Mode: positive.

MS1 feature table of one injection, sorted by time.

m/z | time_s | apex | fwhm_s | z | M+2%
406.326 | 943 | 4.2e1 | 14 | - | -
660.610 | 943 | 9.5e1 | 11 | 1 | -
585.485 | 943 | 7.9e1 | 4 | - | -
499.375 | 943 | 6.9e1 | 6 | - | -
488.402 | 943 | 6.0e1 | 6 | - | -
426.386 | 943 | 5.3e1 | 7 | - | -
282.268 | 943 | 5.2e1 | 13 | - | -
666.658 | 943 | 4.6e1 | 4 | - | -
429.300 | 943 | 4.1e1 | 3 | - | -
621.581 | 944 | 7.8e1 | 5 | - | -
637.604 | 944 | 6.8e1 | 6 | - | -
540.417 | 944 | 5.9e1 | 3 | - | -
670.259 | 944 | 5.8e1 | 7 | - | -
478.417 | 944 | 1.3e2 | 23 | - | -
610.591 | 944 | 1.1e2 | 5 | - | -
593.556 | 944 | 1.0e2 | 25 | - | -
557.439 | 944 | 9.4e1 | 6 | - | -
631.573 | 944 | 6.4e1 | 3 | - | -
460.366 | 944 | 5.1e1 | 16 | - | -
673.608 | 944 | 4.6e1 | 4 | - | -
678.230 | 944 | 4.3e1 | 7 | - | -
544.463 | 945 | 1.3e2 | 13 | - | -
481.434 | 945 | 9.9e1 | 14 | - | -
423.334 | 945 | 9.3e1 | 4 | - | -
467.408 | 945 | 8.5e1 | 8 | - | -
407.325 | 945 | 4.7e1 | 18 | - | -
702.676 | 945 | 3.5e1 | 6 | - | -
525.386 | 945 | 3.4e1 | 5 | - | -
646.597 | 945 | 1.3e2 | 25 | - | -
605.552 | 945 | 1.0e2 | 10 | - | -
186.979 | 945 | 1.0e2 | 26 | - | -
543.437 | 945 | 7.9e1 | 8 | - | -
475.384 | 945 | 6.2e1 | 7 | - | -
688.649 | 945 | 5.9e1 | 4 | - | -
528.532 | 945 | 5.7e1 | 4 | - | -
704.675 | 945 | 5.1e1 | 5 | - | -
661.623 | 945 | 5.0e1 | 8 | - | -
351.260 | 945 | 4.0e1 | 5 | - | -
705.491 | 945 | 3.5e1 | 6 | - | -
547.479 | 946 | 1.2e2 | 31 | - | -
516.436 | 946 | 1.1e2 | 7 | - | -
512.387 | 946 | 1.0e2 | 8 | - | -
670.563 | 946 | 8.7e1 | 5 | - | -
357.248 | 946 | 8.4e1 | 7 | - | -
676.635 | 946 | 7.7e1 | 7 | - | -
437.359 | 946 | 7.3e1 | 8 | - | -
500.495 | 946 | 5.3e1 | 10 | - | -
471.455 | 946 | 4.2e1 | 12 | - | -
596.583 | 946 | 1.2e2 | 27 | - | -
529.410 | 946 | 1.2e2 | 6 | - | -
495.449 | 946 | 1.0e2 | 11 | - | -
624.617 | 946 | 9.1e1 | 11 | - | -
559.479 | 946 | 8.9e1 | 14 | - | -
513.501 | 946 | 7.9e1 | 17 | - | -
391.274 | 946 | 7.0e1 | 3 | - | -
515.408 | 946 | 6.7e1 | 8 | - | -
500.393 | 946 | 6.3e1 | 7 | - | -
514.508 | 946 | 6.3e1 | 8 | - | -
629.548 | 946 | 6.3e1 | 5 | - | -
616.430 | 946 | 5.1e1 | 6 | - | -
489.318 | 946 | 5.1e1 | 10 | - | -
349.272 | 946 | 5.0e1 | 5 | - | -
142.992 | 946 | 4.8e1 | 5 | - | -
353.280 | 946 | 4.1e1 | 8 | - | -
336.279 | 946 | 3.9e1 | 3 | - | -
384.343 | 946 | 3.9e1 | 6 | - | -
582.568 | 947 | 1.4e2 | 25 | - | -
573.465 | 947 | 1.4e2 | 10 | - | -
561.495 | 947 | 1.3e2 | 12 | - | -
664.636 | 947 | 9.7e1 | 7 | - | -
487.361 | 947 | 8.8e1 | 4 | - | -
476.393 | 947 | 8.2e1 | 7 | - | -
644.580 | 947 | 8.0e1 | 8 | - | -
411.343 | 947 | 8.0e1 | 2 | - | -
635.601 | 947 | 7.9e1 | 9 | - | -
541.531 | 947 | 7.9e1 | 19 | - | -
439.371 | 947 | 7.3e1 | 4 | - | -
703.505 | 947 | 6.8e1 | 7 | - | -
396.213 | 947 | 5.7e1 | 8 | - | -
511.369 | 947 | 5.1e1 | 8 | - | -
434.353 | 947 | 4.8e1 | 13 | - | -
426.376 | 947 | 4.6e1 | 3 | - | -
472.361 | 947 | 3.7e1 | 8 | - | -
595.452 | 947 | 3.5e1 | 3 | - | -
589.517 | 947 | 1.3e2 | 15 | - | -
406.916 | 947 | 1.3e2 | 8 | - | -
493.430 | 947 | 1.1e2 | 32 | - | -
656.552 | 947 | 9.9e1 | 6 | - | -
654.556 | 947 | 7.1e1 | 5 | - | -
568.444 | 947 | 6.5e1 | 9 | - | -
394.335 | 947 | 5.7e1 | 15 | - | -
375.255 | 947 | 3.8e1 | 4 | - | -
371.258 | 947 | 3.8e1 | 5 | - | -
354.183 | 947 | 3.7e1 | 4 | - | -
410.336 | 948 | 1.3e2 | 7 | - | -
438.372 | 948 | 1.2e2 | 8 | - | -
648.607 | 948 | 1.1e2 | 29 | - | -
483.442 | 948 | 9.4e1 | 3 | - | -
470.454 | 948 | 9.2e1 | 13 | - | -
453.390 | 948 | 9.1e1 | 5 | - | -
